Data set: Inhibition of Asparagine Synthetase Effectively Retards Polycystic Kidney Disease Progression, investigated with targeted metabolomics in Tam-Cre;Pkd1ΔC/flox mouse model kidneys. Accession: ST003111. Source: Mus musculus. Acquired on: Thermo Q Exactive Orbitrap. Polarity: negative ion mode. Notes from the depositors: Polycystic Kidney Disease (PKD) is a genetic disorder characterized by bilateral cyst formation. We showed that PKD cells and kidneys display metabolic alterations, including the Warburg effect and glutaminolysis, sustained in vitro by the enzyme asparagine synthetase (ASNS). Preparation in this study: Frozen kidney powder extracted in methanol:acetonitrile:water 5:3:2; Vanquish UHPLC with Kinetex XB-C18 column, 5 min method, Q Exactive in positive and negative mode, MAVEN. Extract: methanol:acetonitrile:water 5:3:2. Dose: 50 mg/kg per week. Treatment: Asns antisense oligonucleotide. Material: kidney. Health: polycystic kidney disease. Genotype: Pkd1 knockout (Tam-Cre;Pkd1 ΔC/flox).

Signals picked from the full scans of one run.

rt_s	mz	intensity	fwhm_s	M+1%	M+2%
2	72.993	1.1e5	1	-	-
2	116.035	9.3e4	5	-	-
2	103.004	1.7e5	2	-	-
2	78.919	3.7e5	2	-	-
3	72.009	1.5e5	2	-	-
3	97.041	1.5e5	11	-	-
4	117.929	1.0e5	3	-	-
5	85.004	1.7e5	2	-	-
5	72.009	1.5e5	2	-	-
6	74.025	2.8e5	5	-	-
6	127.001	2.7e5	1	-	-
6	75.009	4.4e5	4	-	-
6	72.993	1.2e5	6	-	-
6	117.929	1.1e5	3	-	-
6	72.009	1.5e5	2	-	-
7	127.001	2.6e5	1	-	-
7	83.025	8.0e5	2	-	-
7	85.004	1.5e5	1	-	-
7	103.004	1.9e5	5	3	-
7	121.030	9.8e4	6	-	-
7	87.009	8.1e4	1	-	-
8	134.895	1.6e5	3	-	-
8	91.004	6.8e4	7	-	-
8	89.024	2.1e5	6	-	-
9	85.004	1.7e5	4	-	-
9	78.919	4.1e5	6	-	-
9	132.923	8.3e4	23	-	-
9	72.009	1.5e5	4	-	-
10	117.929	1.1e5	9	-	-
10	94.981	1.0e5	6	-	-
11	83.025	8.1e5	4	-	-
11	75.009	4.1e5	2	-	-
11	127.001	2.8e5	1	-	-
11	103.004	1.7e5	7	-	-
11	86.025	1.5e5	4	-	-
11	69.009	1.3e5	2	-	-
11	72.993	1.0e5	3	-	-
11	121.030	9.1e4	3	-	-
12	91.004	6.6e4	2	-	-
12	89.024	2.0e5	2	-	-
12	109.041	1.2e5	5	-	-
12	115.040	9.6e4	4	-	-
12	112.986	1.9e5	8	-	-
13	127.001	2.6e5	1	-	-
13	85.004	1.7e5	5	-	-
13	89.024	2.2e5	3	-	-
13	94.981	8.2e4	1	-	-
13	83.025	8.1e5	2	-	-
14	116.035	9.1e4	11	-	-
14	75.009	4.0e5	5	-	-
14	74.025	2.7e5	2	-	-
14	97.041	1.3e5	1	-	-
14	101.024	1.3e5	18	5	-
14	69.009	1.3e5	2	-	-
14	109.041	1.2e5	11	-	-
14	72.993	1.0e5	2	-	-
14	87.009	7.8e4	7	-	-
14	83.025	8.0e5	1	-	-
14	91.004	7.4e4	5	-	-
15	94.981	1.0e5	6	-	-
16	121.030	8.8e4	4	-	-
16	72.009	1.7e5	11	-	-
16	83.025	7.6e5	2	-	-
16	72.993	1.1e5	2	-	-
16	106.041	9.5e4	15	-	-
17	89.024	2.2e5	4	-	-
17	75.009	4.4e5	2	-	-
18	68.014	2.7e5	16	-	-
18	116.035	8.5e4	6	-	-
18	103.004	1.6e5	6	-	-
18	91.004	8.0e4	9	-	-
18	93.021	7.9e4	13	-	-
19	127.001	2.8e5	6	-	-
19	85.004	1.6e5	4	-	-
19	112.986	1.8e5	4	-	-
20	78.919	3.9e5	6	-	-
20	121.030	9.3e4	4	-	-
20	89.024	2.1e5	5	-	-
20	127.001	3.1e5	2	-	-
20	112.986	1.8e5	4	-	-
21	121.030	9.8e4	1	-	-
21	87.009	6.9e4	4	-	-
21	117.929	9.3e4	1	-	-
22	85.004	1.5e5	1	-	-
22	72.993	1.0e5	5	-	-
22	75.009	4.2e5	5	-	-
22	120.032	1.1e5	25	-	-
24	78.919	3.8e5	3	-	-
24	98.025	3.0e5	12	-	-
24	83.025	8.0e5	2	-	-
24	117.929	9.9e4	3	-	-
24	68.014	2.7e5	7	-	-
24	72.009	1.5e5	3	-	-
24	103.004	1.4e5	2	-	-
24	116.035	9.0e4	2	-	-
24	127.001	2.9e5	2	-	-
24	112.986	2.0e5	2	-	-
25	78.919	3.7e5	1	-	-
26	83.025	8.1e5	3	-	-
26	113.036	1.9e5	12	-	-
26	85.004	1.7e5	5	-	-
26	121.030	1.0e5	3	-	-
26	106.041	8.9e4	4	-	-
26	89.024	2.2e5	4	-	-
26	115.051	2.9e5	20	-	-
26	112.986	2.0e5	2	-	-
26	103.015	7.6e4	22	-	-
27	117.929	9.7e4	5	-	-
27	85.004	1.8e5	2	-	-
28	120.032	1.1e5	2	-	-
29	89.024	2.1e5	2	-	-
29	177.968	1.4e5	15	-	-
29	75.009	4.1e5	6	-	-
29	127.001	2.8e5	4	-	-
29	74.025	2.7e5	15	3	-
29	112.986	2.1e5	3	-	-
29	69.009	1.4e5	15	-	-
29	121.030	9.4e4	3	-	-
30	83.025	7.8e5	2	-	-
30	98.025	2.8e5	1	-	-
30	94.981	7.9e4	5	-	-
30	127.001	2.8e5	3	-	-
30	112.986	2.0e5	3	-	-
30	176.950	1.1e5	7	-	-
31	174.955	2.7e5	6	-	-
31	188.972	1.5e5	24	5	-
31	117.929	8.8e4	2	-	-
31	116.929	7.8e5	2	-	-
32	220.960	3.9e5	7	-	-
32	174.955	2.9e5	1	-	-
32	177.968	1.6e5	1	-	-
32	160.939	1.6e5	7	-	-
32	222.956	1.5e5	7	-	-
32	176.970	1.4e5	7	-	-
32	206.944	1.4e5	8	-	-
32	163.953	6.5e4	7	-	-
32	235.974	3.1e5	12	4	8
32	221.958	1.4e5	13	-	-
32	115.051	3.0e5	6	-	-
32	280.450	1.3e5	1	35	-
32	653.155	1.3e5	2	32	-
32	379.050	8.5e4	3	-	-
32	610.113	7.4e4	1	-	-
32	320.062	7.0e4	2	-	-
32	196.976	7.6e5	1	-	-
32	326.074	5.1e5	2	-	-
32	68.014	3.3e5	6	-	-
32	304.553	2.0e5	2	-	-
32	87.009	1.8e5	8	-	-
32	371.538	1.8e5	3	-	-
32	289.068	1.7e5	2	-	-
33	494.886	6.1e5	1	34	71
33	250.932	2.6e5	2	-	-
33	314.927	2.3e5	1	-	-
33	230.530	2.1e5	2	-	-
33	281.933	1.8e5	2	-	-
33	296.938	1.8e5	3	-	-
33	328.943	1.7e5	1	-	-
33	247.438	1.5e5	1	-	-
33	294.993	1.2e5	1	-	-
33	249.935	1.1e5	3	-	-
33	362.880	1.1e5	2	-	-
33	78.959	9.8e4	1	-	-
33	130.965	9.1e4	6	-	-
33	497.065	8.1e4	2	-	-
33	364.876	8.0e4	2	-	-
33	310.960	7.3e4	1	-	-
33	160.955	6.8e4	1	-	-
33	363.878	6.7e4	1	-	-
33	440.962	7.0e5	2	16	15
33	279.937	4.4e5	2	-	-
33	310.954	4.2e5	2	-	-
33	115.004	4.1e5	1	-	-
33	203.947	3.5e5	2	-	-
33	184.955	3.0e5	2	-	-
33	290.945	2.9e5	2	-	-
33	213.002	2.3e5	3	-	-
33	460.948	1.4e5	1	-	-
33	686.913	1.4e5	2	-	-
33	688.909	1.4e5	2	-	-
33	594.849	1.3e5	2	-	-
33	466.926	1.2e5	1	-	-
33	91.004	1.1e5	10	-	-
33	189.932	1.1e5	2	-	-
33	188.934	1.0e5	2	-	-
33	312.953	9.9e4	3	-	-
33	556.903	8.5e4	1	-	-
33	420.956	8.5e4	1	-	-
33	400.826	7.6e4	1	-	-
33	402.822	7.2e4	1	-	-
33	667.064	7.0e4	2	-	-
33	189.942	6.7e4	1	-	-
33	439.964	3.2e5	2	32	35
33	85.004	1.8e5	11	-	-
33	274.972	1.5e5	2	-	-
33	592.854	1.5e5	2	-	-
33	338.989	1.2e5	3	-	-
33	579.027	1.1e5	2	-	-
33	348.899	1.1e5	2	-	-
33	241.002	1.0e5	2	-	-
33	95.025	9.7e4	25	-	-
33	168.911	9.4e4	1	-	-
33	784.881	8.8e4	2	-	-
33	303.083	6.9e4	2	-	-
33	406.992	3.3e5	2	-	-
33	210.008	2.0e5	3	-	-
33	158.960	1.9e5	2	-	-
33	477.141	1.2e5	2	-	-
33	304.061	1.1e5	4	-	-
33	425.003	1.0e5	2	-	-
33	558.915	9.4e4	2	-	-
33	742.068	9.3e4	1	-	-
33	366.889	8.3e4	2	-	-
33	144.067	8.2e4	4	-	-
33	219.012	7.0e4	2	-	-
34	505.988	5.7e5	3	14	-
34	168.981	5.0e5	2	-	-
34	254.982	4.6e5	2	-	-
34	444.870	4.2e5	2	-	-
34	630.994	4.0e5	2	29	38
34	345.905	2.9e5	2	-	-
34	240.896	2.8e5	2	-	-
34	152.986	2.8e5	2	-	-
34	391.033	2.7e5	2	-	-
34	426.507	2.6e5	2	36	-
34	704.042	2.6e5	2	-	-
34	443.872	2.2e5	1	-	-
34	184.986	2.1e5	3	-	-
34	130.999	1.9e5	3	-	-
34	333.027	1.7e5	2	-	-
34	261.073	1.7e5	4	-	-
34	210.992	1.5e5	2	-	-
34	202.036	1.5e5	2	-	-
34	380.961	1.4e5	2	-	-
34	149.009	1.1e5	4	-	-
34	259.057	1.1e5	2	-	-
34	394.956	1.1e5	2	-	-
34	331.126	9.1e4	3	-	-
34	362.950	8.9e4	1	-	-
34	427.018	6.7e4	2	-	-
34	442.874	8.1e5	2	-	-
34	272.992	7.8e5	3	-	-
34	223.046	7.3e5	3	-	-
34	210.029	6.9e5	2	-	-
34	138.971	6.8e5	2	-	-
34	205.035	6.7e5	4	-	-
34	196.923	6.5e5	1	-	-
34	174.041	6.0e5	3	-	-
34	204.034	5.9e5	2	-	-
34	252.018	5.2e5	2	-	-
34	142.051	5.0e5	3	-	-
34	709.112	4.6e5	2	37	18
34	310.969	4.3e5	2	-	-
34	207.015	3.8e5	3	-	-
34	348.815	3.3e5	2	-	-
34	321.991	3.2e5	2	-	-
34	306.066	3.1e5	2	39	-
34	189.004	2.7e5	3	-	-
34	240.018	2.6e5	2	-	-
34	345.991	2.5e5	2	-	-
34	190.018	2.5e5	5	-	-
34	189.495	2.2e5	2	-	-
34	392.961	2.2e5	2	-	-
34	190.036	2.1e5	3	-	-
34	350.810	2.0e5	1	-	-
34	405.029	1.8e5	3	-	-
34	196.885	1.8e5	2	-	-
34	332.031	1.6e5	2	-	-
34	329.051	1.6e5	2	-	-
34	97.960	1.6e5	2	-	-
34	629.135	1.6e5	3	-	-
34	449.024	1.5e5	2	-	-
34	321.013	1.5e5	2	-	-
34	268.050	1.4e5	3	-	-
34	156.030	1.4e5	2	-	-
34	427.505	1.3e5	2	-	-
34	67.342	1.3e5	2	-	-
34	157.014	1.2e5	5	-	-
34	254.034	1.2e5	2	-	-
34	356.062	1.2e5	1	-	-
34	308.961	1.2e5	3	-	-
34	200.056	1.2e5	4	-	-
34	86.033	1.2e5	3	-	-
34	369.876	1.1e5	1	-	-
34	282.953	1.1e5	2	-	-
34	195.927	1.1e5	1	-	-
34	402.908	9.4e4	1	-	-
34	166.975	9.2e4	2	-	-
34	554.123	9.1e4	2	-	-
34	234.044	8.5e4	3	-	-
34	234.008	8.4e4	1	-	-
34	227.020	8.3e4	3	-	-
34	195.992	8.1e4	2	-	-
34	663.015	7.9e4	2	-	-
34	364.966	7.4e4	2	-	-
34	127.040	7.4e4	1	-	-
34	295.060	7.0e4	2	-	-
34	248.436	6.8e4	2	-	-
34	467.091	4.5e5	2	-	-
34	216.909	4.0e5	2	-	-
34	187.025	3.3e5	4	-	-
34	386.033	2.4e5	2	-	-
34	98.964	2.1e5	2	-	-
34	236.023	1.9e5	3	-	-
34	402.995	1.8e5	3	-	-
34	229.047	1.8e5	2	-	-
34	353.899	1.8e5	2	-	-
34	186.041	1.8e5	3	-	-
34	204.051	1.7e5	2	-	-
34	154.999	1.5e5	3	-	-
34	170.046	1.4e5	3	-	-
34	447.959	1.2e5	2	-	-
34	243.062	1.1e5	3	-	-
34	196.932	1.1e5	1	-	-
34	272.000	1.1e5	3	-	-
34	176.917	1.1e5	1	-	-
34	235.987	1.1e5	2	-	-
34	289.986	9.1e4	2	-	-
34	257.078	8.7e4	2	-	-
34	495.970	8.2e4	2	-	-
34	216.051	7.7e4	2	-	-
34	420.994	7.7e4	2	-	-
34	225.007	7.6e4	2	-	-
34	497.102	7.4e4	2	-	-
34	231.062	6.5e4	2	-	-
34	558.064	3.9e5	3	26	-
34	182.997	1.9e5	2	-	-
34	303.943	1.4e5	4	-	-
34	221.971	1.3e5	2	-	-
34	126.056	1.2e5	2	-	-
34	100.040	1.1e5	4	-	-
34	330.944	1.0e5	1	-	-
34	169.979	1.0e5	2	-	-
34	262.039	1.0e5	4	-	-
34	250.039	9.9e4	2	-	-
34	217.035	9.3e4	3	-	-
34	238.039	9.3e4	3	-	-
34	373.078	9.2e4	2	-	-
34	442.017	8.0e4	2	-	-
34	158.082	7.9e4	2	-	-
34	588.075	7.2e4	2	-	-
34	225.985	6.5e4	2	-	-
35	205.072	2.8e5	3	-	-
35	220.976	2.2e5	3	-	-
35	455.050	1.5e5	1	-	-
35	523.990	1.5e5	2	-	-
35	203.056	1.4e5	3	-	-
35	248.971	1.3e5	3	-	-
35	275.088	1.3e5	3	-	-
35	230.067	9.7e4	1	-	-
35	373.100	6.9e4	1	-	-
35	296.045	6.7e4	2	-	-
35	268.974	3.9e5	2	-	-
35	523.048	2.7e5	1	-	-
35	143.035	1.9e5	4	-	-
35	344.916	1.8e5	2	-	-
35	69.009	1.6e5	2	-	-
35	328.068	9.2e4	2	-	-
35	139.004	8.6e4	1	-	-
35	338.066	8.1e4	3	-	-
35	461.189	7.2e4	1	-	-
35	73.030	4.9e5	3	-	-
35	259.022	4.6e5	2	-	-
35	393.993	4.1e5	1	-	-
35	422.061	2.8e5	1	-	-
35	395.988	1.5e5	1	-	-
35	106.041	6.9e4	1	-	-
35	234.062	6.8e4	3	-	-
35	143.071	6.8e4	2	-	-
36	284.912	3.8e5	2	-	-
36	283.914	2.0e5	1	-	-
36	233.979	1.9e5	3	-	-
36	482.102	1.8e5	2	-	-
36	99.045	1.4e5	2	-	-
36	286.909	1.1e5	1	-	-
36	178.905	1.1e5	2	-	-
36	229.072	1.1e5	4	-	-
36	157.087	1.1e5	18	-	-
36	214.072	1.0e5	2	-	-
36	289.033	9.7e4	2	-	-
36	640.140	9.5e4	2	-	-
36	243.028	9.1e4	2	-	-
36	131.035	5.7e5	2	-	-
36	231.087	4.4e5	3	-	-
36	191.015	3.5e5	2	-	-
36	187.061	3.0e5	2	-	-
36	231.028	2.0e5	2	-	-
36	201.052	1.8e5	3	-	-
36	305.045	1.6e5	2	-	-
36	318.060	1.5e5	2	-	-
36	273.038	1.3e5	2	-	-
36	246.073	1.2e5	2	-	-
36	232.083	9.1e4	2	-	-
36	309.088	8.0e4	2	-	-
36	277.002	3.7e5	3	-	-
36	268.983	3.7e5	2	-	-
36	300.049	3.4e5	3	-	-
36	289.115	2.5e5	2	-	-
36	395.064	2.2e5	2	-	-
36	264.055	2.2e5	2	-	-
